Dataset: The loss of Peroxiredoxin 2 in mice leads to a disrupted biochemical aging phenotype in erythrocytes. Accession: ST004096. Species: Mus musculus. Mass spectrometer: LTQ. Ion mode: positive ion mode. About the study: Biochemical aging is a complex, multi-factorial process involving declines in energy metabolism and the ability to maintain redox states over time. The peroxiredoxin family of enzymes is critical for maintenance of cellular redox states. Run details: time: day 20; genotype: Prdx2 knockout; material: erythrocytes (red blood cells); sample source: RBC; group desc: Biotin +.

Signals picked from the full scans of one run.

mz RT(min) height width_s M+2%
298.1 4.23 1.7e4 7 -
402.3 4.23 1.3e4 5 -
434.6 4.23 7.8e3 1 -
460.2 4.23 6.0e3 8 -
413.1 4.23 1.3e4 4 -
450.2 4.23 7.0e3 3 -
678.1 4.24 1.0e4 3 -
454.5 4.24 8.1e3 3 -
810.9 4.25 1.9e4 8 -
162.1 4.25 1.7e4 6 -
461.5 4.25 6.5e3 4 -
334.1 4.25 6.3e3 8 -
343.2 4.25 6.2e3 3 -
148.3 4.26 2.6e4 74 -
174.2 4.26 4.4e4 36 -
666.2 4.26 3.2e4 2 -
329.4 4.26 2.2e4 4 -
805.3 4.26 7.9e3 5 -
709.5 4.26 7.3e3 3 -
312.0 4.26 6.5e3 7 -
264.1 4.27 1.5e4 3 -
946.2 4.27 1.2e4 5 -
157.2 4.28 4.1e4 22 -
390.1 4.28 3.3e4 3 -
409.1 4.28 1.6e4 6 -
125.2 4.28 9.6e3 23 -
320.0 4.28 8.6e3 2 -
356.2 4.28 8.1e3 4 -
377.0 4.28 7.3e3 3 -
374.1 4.28 6.9e3 2 -
536.0 4.28 6.4e3 6 -
521.1 4.28 6.3e3 5 -
451.2 4.28 5.8e3 2 -
355.1 4.28 1.9e4 3 -
294.1 4.28 1.5e4 8 -
389.2 4.28 1.4e4 2 -
316.2 4.28 1.3e4 5 -
315.2 4.29 2.1e4 3 -
456.0 4.29 7.3e3 6 -
190.1 4.30 1.8e4 35 -
336.3 4.30 9.3e3 3 -
357.3 4.30 8.7e3 8 -
371.3 4.30 7.9e3 4 -
380.2 4.30 6.8e3 3 -
663.3 4.30 6.3e3 3 -
312.2 4.31 1.3e4 8 -
305.1 4.31 1.1e4 16 -
376.1 4.31 1.1e4 3 -
946.7 4.31 9.9e3 2 -
504.2 4.31 8.6e3 3 -
678.2 4.31 8.4e3 3 -
411.3 4.31 5.6e4 6 -
416.2 4.31 1.4e4 9 -
329.1 4.31 1.2e4 5 -
415.3 4.32 6.9e3 5 -
449.2 4.32 5.7e3 9 -
423.2 4.33 1.3e4 4 -
421.1 4.33 8.1e3 3 -
406.3 4.33 8.1e3 5 -
450.1 4.33 8.0e3 5 -
422.0 4.33 6.7e3 4 -
388.0 4.33 6.3e3 3 -
810.2 4.33 9.6e3 10 -
523.0 4.33 9.2e3 2 -
424.2 4.33 6.9e3 3 -
358.3 4.34 1.0e4 2 -
364.1 4.34 6.9e3 6 -
117.2 4.35 1.4e4 11 -
446.1 4.35 6.2e3 3 -
363.1 4.35 1.1e4 3 -
361.9 4.35 1.1e4 2 -
811.8 4.36 1.0e4 5 -
277.3 4.36 8.3e3 4 -
448.2 4.37 1.5e4 7 -
412.4 4.37 1.5e4 4 -
540.5 4.37 6.3e3 3 -
425.4 4.38 1.1e4 7 -
552.3 4.38 8.4e3 2 -
553.8 4.38 6.2e3 2 -
812.1 4.38 1.2e4 5 -
353.3 4.38 7.6e3 6 -
447.1 4.38 6.1e3 2 -
567.1 4.39 6.6e3 2 -
349.3 4.39 6.6e3 7 -
665.3 4.39 6.1e3 1 -
561.5 4.39 5.8e3 1 -
664.2 4.40 6.9e3 5 -
583.9 4.40 6.8e3 4 -
421.3 4.40 6.6e3 6 -
618.1 4.41 2.6e4 2 16
582.1 4.41 2.0e4 3 -
334.1 4.41 7.1e3 7 -
836.3 4.41 6.1e3 5 -
382.1 4.42 4.6e4 2 -
387.2 4.42 3.2e4 3 -
411.0 4.42 3.1e4 6 -
410.3 4.42 2.4e4 12 -
390.5 4.42 7.9e3 3 -
576.6 4.42 7.3e3 2 -
281.1 4.42 2.5e4 2 -
343.2 4.42 1.8e4 3 -
348.1 4.42 8.6e3 11 -
414.1 4.42 7.2e3 3 -
581.6 4.42 7.2e3 3 -
177.0 4.43 3.5e4 49 -
596.5 4.43 1.5e4 2 -
407.1 4.43 1.0e4 2 -
351.1 4.43 8.4e3 3 -
413.5 4.43 7.1e3 5 -
528.2 4.43 6.4e3 4 -
231.0 4.44 4.0e4 3 -
483.0 4.44 1.1e4 2 -
484.0 4.44 9.2e3 2 -
465.2 4.45 1.3e4 2 -
433.2 4.45 8.5e3 4 -
466.2 4.45 6.6e3 2 -
437.0 4.45 6.5e3 3 -
611.1 4.45 1.0e4 2 -
482.1 4.45 7.0e3 6 -
606.6 4.45 6.3e3 2 -
771.4 4.45 5.9e3 2 -
411.3 4.46 4.8e4 4 -
504.0 4.46 2.3e4 3 -
431.3 4.46 2.2e4 6 -
321.1 4.46 1.2e4 3 -
627.2 4.46 8.4e3 4 -
834.4 4.47 7.4e3 8 -
833.2 4.47 6.3e3 4 -
534.1 4.48 8.6e3 3 -
192.1 4.48 2.1e4 15 -
408.8 4.48 1.7e4 5 -
634.5 4.48 1.0e4 3 -
220.1 4.49 3.4e4 4 -
538.9 4.49 1.1e4 4 -
523.3 4.49 9.1e3 3 -
470.2 4.50 3.5e4 2 17
475.3 4.50 1.7e4 2 23
453.0 4.50 8.5e3 6 -
650.3 4.50 7.9e3 3 -
536.2 4.50 6.4e3 2 -
438.4 4.50 6.1e3 5 -
664.3 4.50 5.8e3 3 -
129.1 4.50 4.7e4 95 -
230.1 4.50 3.5e4 3 -
410.3 4.50 3.3e4 6 -
404.0 4.50 2.4e4 2 -
409.3 4.50 2.1e4 3 -
811.6 4.50 1.6e4 7 -
810.6 4.51 1.6e4 9 -
669.8 4.51 1.3e4 1 -
305.5 4.51 1.2e4 2 -
664.6 4.51 6.1e3 4 -
128.3 4.52 1.1e4 17 -
596.0 4.53 8.5e3 1 -
685.1 4.53 8.0e3 3 -
519.0 4.53 5.8e3 4 -
270.1 4.53 3.4e4 3 -
116.2 4.53 1.3e4 78 -
352.1 4.53 7.2e3 5 -
808.2 4.53 6.4e3 5 -
236.0 4.54 2.8e4 3 -
214.2 4.54 2.8e4 4 -
448.1 4.54 6.1e3 3 -
115.2 4.55 1.6e4 41 -
369.3 4.55 1.4e4 5 -
694.4 4.55 6.6e3 3 -
342.3 4.55 9.8e3 2 -
349.2 4.55 9.7e3 12 -
468.1 4.55 5.7e3 2 -
412.0 4.56 3.0e4 12 -
384.2 4.56 1.8e4 5 -
361.5 4.56 7.2e3 6 -
784.0 4.56 6.7e3 3 -
578.8 4.56 5.7e3 2 -
551.2 4.57 8.7e3 2 -
558.2 4.57 6.9e3 4 -
523.2 4.57 6.7e3 3 -
526.1 4.57 6.0e3 11 -
210.1 4.57 4.9e4 3 -
232.1 4.57 4.0e4 2 -
562.2 4.57 9.8e3 2 -
365.2 4.57 7.1e3 5 -
624.8 4.57 6.5e3 2 -
481.3 4.57 6.0e3 2 -
208.2 4.58 4.7e4 3 -
267.2 4.58 3.4e4 2 -
453.5 4.58 1.4e4 6 -
504.0 4.58 1.2e4 2 -
386.3 4.58 9.6e3 5 -
421.2 4.58 7.1e3 2 -
449.2 4.58 6.5e3 4 -
555.2 4.58 6.2e3 3 -
316.3 4.59 5.6e4 2 -
233.2 4.59 3.6e4 3 -
311.2 4.59 1.4e4 3 -
238.1 4.59 9.9e3 9 -
376.2 4.59 8.4e3 4 -
373.1 4.59 4.3e4 2 -
372.2 4.59 2.9e4 2 -
374.2 4.59 2.0e4 3 -
371.2 4.59 1.7e4 3 -
457.0 4.59 1.1e4 3 -
456.1 4.59 1.0e4 4 -
461.1 4.59 9.8e3 2 -
464.2 4.59 8.3e3 3 -
758.0 4.59 8.1e3 2 -
466.7 4.59 8.0e3 3 -
471.1 4.59 8.0e3 3 -
467.8 4.59 7.6e3 3 -
459.6 4.59 7.0e3 5 -
379.2 4.59 6.4e3 6 -
698.3 4.59 5.9e3 2 -
487.0 4.59 5.7e3 3 -
387.4 4.60 2.9e4 3 -
284.2 4.60 2.7e4 3 -
285.2 4.60 2.5e4 6 -
306.0 4.60 1.8e4 5 -
465.0 4.60 1.4e4 3 -
598.5 4.60 1.1e4 2 -
466.1 4.60 1.1e4 3 -
536.2 4.60 1.1e4 3 -
467.2 4.60 8.0e3 2 -
523.0 4.60 7.9e3 7 -
806.5 4.60 6.6e3 2 -
805.1 4.60 6.2e3 2 -
462.0 4.60 5.7e3 3 -
450.1 4.61 6.3e3 6 -
334.0 4.62 3.6e4 2 -
317.2 4.62 2.0e4 4 -
312.2 4.62 1.8e4 5 -
595.1 4.62 1.4e4 3 -
340.3 4.62 1.2e4 4 -
318.1 4.62 1.1e4 6 -
422.2 4.62 9.6e3 3 -
596.4 4.62 8.5e3 3 -
498.9 4.62 7.1e3 4 -
512.2 4.62 5.7e3 5 -
270.2 4.62 4.0e4 2 -
338.2 4.62 3.6e4 2 -
313.2 4.62 3.6e4 3 -
606.0 4.62 1.7e4 2 -
345.1 4.62 1.7e4 2 -
413.2 4.62 1.6e4 17 -
645.1 4.62 1.5e4 2 -
398.2 4.62 1.4e4 3 -
416.2 4.62 1.1e4 8 -
643.4 4.62 8.7e3 3 -
381.3 4.62 8.4e3 7 -
644.1 4.62 8.2e3 2 -
642.6 4.62 8.0e3 3 -
430.3 4.62 7.1e3 2 -
424.1 4.62 6.8e3 3 -
528.4 4.62 6.8e3 2 -
428.2 4.62 6.1e3 7 -
335.2 4.63 2.6e4 3 -
261.1 4.63 2.3e4 4 -
604.4 4.63 1.1e4 5 -
538.2 4.63 8.7e3 4 -
494.1 4.63 8.1e3 3 -
414.3 4.63 7.4e3 4 -
539.2 4.63 5.9e3 6 -
412.5 4.64 1.9e4 3 -
403.2 4.64 1.2e4 7 -
592.5 4.64 1.1e4 4 -
361.2 4.64 7.8e3 10 -
477.4 4.64 6.0e3 3 -
410.7 4.64 3.6e4 6 -
628.2 4.64 1.7e4 2 -
352.2 4.64 1.4e4 5 -
425.1 4.64 8.9e3 2 -
406.3 4.64 8.8e3 13 -
623.9 4.64 6.3e3 2 -
357.3 4.65 1.1e4 5 -
372.2 4.65 9.2e3 3 -
421.7 4.65 9.0e3 4 -
813.2 4.65 6.7e3 10 -
619.8 4.65 6.1e3 6 -
682.6 4.65 5.9e3 2 -
626.0 4.66 7.6e3 5 -
366.2 4.66 7.4e3 5 -
632.4 4.66 9.0e3 5 -
636.4 4.66 7.1e3 2 -
643.2 4.66 6.9e3 5 -
652.2 4.66 6.5e3 3 -
433.2 4.66 6.3e3 10 -
656.5 4.66 6.0e3 2 -
650.1 4.67 2.1e4 2 -
641.5 4.67 1.4e4 2 -
565.9 4.67 5.8e3 9 -
241.1 4.68 4.8e4 3 -
222.4 4.68 2.9e4 5 -
648.2 4.68 1.2e4 2 -
662.2 4.68 1.2e4 3 -
663.1 4.68 8.5e3 4 -
657.5 4.68 7.0e3 4 -
835.3 4.68 6.9e3 5 -
523.8 4.68 6.1e3 4 -
242.1 4.68 2.6e4 3 -
240.1 4.68 2.4e4 10 -
390.4 4.68 1.5e4 5 -
667.7 4.68 1.5e4 2 -
534.2 4.68 1.5e4 3 -
670.1 4.68 1.2e4 3 -
541.3 4.68 1.2e4 2 -
386.3 4.68 1.0e4 5 -
400.3 4.68 8.7e3 3 -
673.4 4.68 8.4e3 2 -
670.9 4.68 8.3e3 3 -
666.2 4.68 7.5e3 6 -
126.2 4.68 7.5e3 8 -
674.4 4.68 7.3e3 4 -
462.3 4.68 6.6e3 5 -
504.3 4.68 5.8e3 3 -
108.2 4.68 5.7e3 7 -
683.1 4.69 3.2e4 2 -
684.3 4.69 2.3e4 3 -
678.5 4.69 1.5e4 3 -
282.1 4.69 1.5e4 4 -
435.5 4.69 8.9e3 2 -
566.9 4.69 8.0e3 3 -
350.2 4.69 7.5e3 3 -
306.0 4.69 7.3e3 6 -
690.3 4.70 1.8e4 3 -
685.3 4.70 1.7e4 1 -
404.1 4.70 1.2e4 3 -
679.1 4.70 1.0e4 3 -
692.2 4.70 8.6e3 4 -
320.2 4.70 8.6e3 5 -
542.1 4.70 8.2e3 2 -
832.3 4.70 7.7e3 4 -
315.2 4.71 3.9e4 2 -
705.2 4.71 2.9e4 2 -
567.8 4.71 2.2e4 3 -
559.2 4.71 1.7e4 2 -
691.9 4.71 1.4e4 3 -
696.4 4.71 1.4e4 3 18
142.3 4.71 6.4e3 3 -
576.4 4.71 2.7e4 3 -
461.2 4.71 1.3e4 3 -
365.2 4.71 8.7e3 5 -
429.2 4.71 6.3e3 9 -
921.0 4.71 6.2e3 2 -
364.2 4.71 6.1e3 9 -
445.3 4.72 3.4e4 3 -
716.1 4.72 2.9e4 2 -
717.2 4.72 2.6e4 2 -
577.7 4.72 2.4e4 1 -
707.6 4.72 2.0e4 2 -
569.5 4.72 1.9e4 2 -
453.3 4.72 1.6e4 4 -
703.0 4.72 1.5e4 2 -
582.2 4.72 1.1e4 3 -
566.2 4.72 1.0e4 2 -
386.6 4.72 9.1e3 4 -
113.3 4.72 8.7e3 7 -
574.0 4.72 6.3e3 1 -
548.2 4.73 4.6e4 4 -
722.8 4.73 2.5e4 2 -
728.2 4.73 2.0e4 2 -
576.8 4.73 1.9e4 2 -
582.9 4.73 8.4e3 4 -
366.5 4.73 7.2e3 6 -
738.2 4.73 4.1e4 2 -
579.8 4.73 2.3e4 3 -
590.8 4.73 2.3e4 2 -
730.7 4.73 1.7e4 2 -
583.9 4.73 1.3e4 1 -
725.1 4.73 1.1e4 2 -
718.8 4.73 7.9e3 2 -
571.6 4.73 7.2e3 4 -
749.1 4.74 4.7e4 2 -
489.3 4.74 4.6e4 3 -
750.2 4.74 3.8e4 1 -
596.1 4.74 3.3e4 2 -
600.3 4.74 2.3e4 1 -
580.1 4.74 1.7e4 3 -
740.7 4.74 1.6e4 2 -
589.3 4.74 1.5e4 2 -
735.0 4.74 1.0e4 3 -
450.3 4.74 5.9e3 7 -
551.2 4.74 5.7e3 5 -
604.9 4.75 4.8e4 2 -
761.3 4.75 4.0e4 2 -
598.3 4.75 3.5e4 2 -
601.4 4.75 3.0e4 2 -
744.8 4.75 2.6e4 2 -
466.9 4.75 1.3e4 3 -
756.8 4.75 9.4e3 2 -
767.4 4.75 8.7e3 3 -
361.2 4.75 8.6e3 2 -
742.9 4.75 7.7e3 2 -
720.8 4.75 6.4e3 3 -
771.2 4.76 5.3e4 2 -
611.2 4.76 4.7e4 3 -
608.3 4.76 4.4e4 2 -
607.0 4.76 3.4e4 4 -
610.2 4.76 2.8e4 2 -
423.1 4.76 1.0e4 4 -
468.0 4.76 6.8e3 4 -
476.3 4.76 6.0e3 4 -
